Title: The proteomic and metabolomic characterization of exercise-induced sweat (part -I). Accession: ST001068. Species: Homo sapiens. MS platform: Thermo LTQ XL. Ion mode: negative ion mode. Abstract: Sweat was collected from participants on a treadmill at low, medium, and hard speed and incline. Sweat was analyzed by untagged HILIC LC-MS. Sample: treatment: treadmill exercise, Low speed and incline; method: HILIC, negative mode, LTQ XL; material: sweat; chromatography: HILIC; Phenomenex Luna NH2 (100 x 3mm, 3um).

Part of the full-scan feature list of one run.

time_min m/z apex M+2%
0.68 129.976 2.7e4 -
0.69 267.120 1.5e5 -
0.69 188.045 2.1e4 -
0.69 204.125 2.9e5 -
0.69 250.130 2.3e5 -
0.69 186.804 2.9e4 -
0.71 137.010 2.6e4 -
0.73 240.101 1.3e5 -
0.74 242.099 4.0e4 -
0.76 103.040 2.3e4 -
0.78 137.036 1.7e5 -
0.80 272.945 5.5e4 -
0.80 270.947 4.7e4 -
0.81 124.925 1.4e5 -
0.82 126.923 1.3e5 -
0.82 113.025 2.8e4 -
0.82 186.821 2.4e4 -
0.82 157.015 3.8e4 -
0.83 186.814 3.5e4 -
0.85 188.046 5.1e4 -
0.87 131.036 1.0e5 -
0.87 100.961 6.5e4 -
0.87 103.004 4.9e4 -
0.87 157.015 3.5e4 -
0.87 113.025 3.1e4 -
0.88 193.054 5.6e4 -
0.88 144.993 2.5e4 -
0.88 117.056 2.3e5 -
0.88 129.056 1.0e5 -
0.89 135.031 4.4e4 -
0.90 257.071 1.2e5 -
0.90 128.960 4.0e4 -
0.90 209.068 4.0e4 -
0.90 211.064 2.7e4 -
0.91 247.042 5.1e4 -
0.92 115.041 1.7e5 -
0.92 171.067 4.5e4 -
0.92 186.800 3.4e4 -
0.93 117.020 3.4e6 -
0.94 188.046 4.5e4 -
0.98 137.009 2.5e4 -
0.99 250.130 3.6e4 -
0.99 209.068 3.2e4 -
1.02 103.041 4.8e4 -
1.05 250.130 2.7e4 -
1.08 128.960 3.0e4 -
1.09 204.125 3.2e4 -
1.09 186.812 3.0e4 -
1.09 193.054 2.3e4 -
1.09 188.045 3.6e4 -
1.09 135.031 2.5e4 -
1.10 186.792 3.1e4 -
1.11 186.818 3.1e4 -
1.11 205.023 2.5e4 -
1.13 137.036 2.7e6 -
1.13 183.042 3.1e5 -
1.15 187.042 1.6e6 -
1.15 173.013 2.7e5 -
1.15 175.010 8.1e4 -
1.16 186.046 3.7e5 -
1.16 249.038 5.8e4 -
1.16 221.013 1.3e5 -
1.16 247.042 1.2e5 -
1.16 188.046 1.1e5 -
1.18 227.068 1.4e5 -
1.18 195.812 1.3e5 -
1.18 199.805 9.2e4 -
1.19 197.808 1.9e5 -
1.20 135.031 1.1e7 -
1.20 179.057 6.1e6 -
1.21 187.043 1.5e6 -
1.22 125.002 2.8e6 -
1.22 126.999 9.7e5 -
1.25 188.045 4.7e4 -
1.27 133.015 7.3e4 -
1.30 186.822 3.9e4 -
1.34 117.020 6.9e4 -
1.34 409.986 6.4e4 -
1.35 144.971 1.2e5 -
1.35 195.977 7.6e4 -
1.36 127.944 4.2e4 -
1.37 217.030 5.9e4 -
1.37 303.978 3.5e4 -
1.38 215.033 2.1e5 -
1.39 140.976 4.0e5 -
1.39 125.947 1.0e5 -
1.39 356.983 5.6e4 -
1.39 354.986 4.5e4 -
1.39 142.973 3.5e5 -
1.39 123.950 1.0e5 -
1.39 193.980 8.3e4 -
1.39 108.920 4.9e4 -
1.40 164.013 1.3e5 -
1.40 407.990 5.9e4 -
1.40 126.981 7.6e4 -
1.40 462.991 4.3e4 -
1.40 166.009 3.5e4 -
1.41 301.983 5.5e4 -
1.42 106.923 3.9e4 -
1.43 128.036 7.6e5 -
1.43 132.031 4.8e4 -
1.45 225.063 4.9e4 -
1.45 133.015 4.6e5 -
1.45 102.957 2.6e4 -
1.46 247.042 6.6e4 -
1.46 115.004 2.8e4 -
1.46 186.046 6.5e4 -
1.47 187.042 2.7e5 -
1.49 257.070 3.4e4 -
1.53 186.810 3.1e4 -
1.53 137.010 2.3e4 -
1.54 117.020 3.3e4 -
1.56 186.796 3.2e4 -
1.58 128.960 2.4e4 -
1.60 129.056 2.6e4 -
1.62 128.960 3.4e4 -
1.65 227.104 6.6e4 -
1.65 263.078 3.2e4 -
1.67 186.793 2.7e4 -
1.70 100.961 4.1e4 -
1.72 144.993 2.5e4 -
1.73 175.025 9.3e4 -
1.76 129.056 3.1e4 -
1.76 186.814 2.8e4 -
1.77 128.960 3.2e4 -
1.78 121.030 2.5e4 -
1.81 186.808 3.5e4 -
1.82 247.042 4.2e4 -
1.85 257.070 4.4e4 -
1.86 187.042 3.2e4 -
1.87 144.993 2.1e4 -
1.88 128.960 3.1e4 -
1.89 128.036 3.0e4 -
1.94 193.054 2.3e4 -
1.96 186.819 3.4e4 -
1.97 186.802 2.9e4 -
1.98 247.040 3.1e4 -
1.98 128.960 3.1e4 -
2.02 137.036 4.1e4 -
2.03 128.036 3.8e4 -
2.03 133.015 1.8e4 -
2.04 145.015 7.8e4 -
2.06 247.042 3.8e4 -
2.06 186.824 3.0e4 -
2.07 193.054 3.1e4 -
2.08 186.803 2.7e4 -
2.12 193.054 2.6e4 -
2.15 128.960 3.7e4 -
2.19 193.055 2.5e4 -
2.20 128.036 2.8e4 -
2.28 124.008 6.1e4 -
2.28 128.036 3.3e4 -
2.30 247.041 3.2e4 -
2.31 186.806 3.1e4 -
2.38 247.041 3.3e4 -
2.43 146.046 3.7e4 -
2.44 186.803 2.4e4 -
2.44 129.056 3.6e4 -
2.45 128.960 3.5e4 -
2.50 186.787 2.4e4 -
2.52 247.042 3.1e4 -
2.53 144.992 2.6e4 -
2.59 186.811 3.9e4 -
2.62 167.022 4.3e4 -
2.63 128.960 3.9e4 -
2.63 247.042 3.2e4 -
2.65 128.035 3.3e4 -
2.70 128.036 2.7e4 -
2.75 186.799 3.0e4 -
2.77 186.816 2.9e4 -
2.79 186.798 2.6e4 -
2.85 186.805 3.4e4 -
2.87 249.038 4.8e4 -
2.88 247.042 1.2e5 -
2.88 193.054 5.4e4 -
2.88 257.070 1.0e5 -
2.92 129.056 3.1e4 -
2.95 340.108 8.7e4 -
2.95 196.023 7.3e4 -
2.97 279.061 8.1e4 -
2.97 134.050 6.4e4 -
2.98 257.080 3.0e5 -
2.98 164.013 7.1e4 -
2.99 128.036 6.3e6 -
2.99 174.041 2.1e5 -
3.04 100.961 4.8e4 -
3.06 249.039 3.5e4 -
3.06 186.804 2.5e4 -
3.07 247.041 8.4e4 -
3.09 193.054 4.3e4 -
3.13 257.070 9.1e4 -
3.18 186.799 2.8e4 -
3.26 129.056 3.3e4 -
3.26 247.042 2.9e4 -
3.28 193.054 3.0e4 -
3.30 137.010 2.9e4 -
3.31 129.056 2.6e4 -
3.38 129.056 3.0e4 -
3.41 247.041 6.1e4 -
3.42 257.070 1.0e5 -
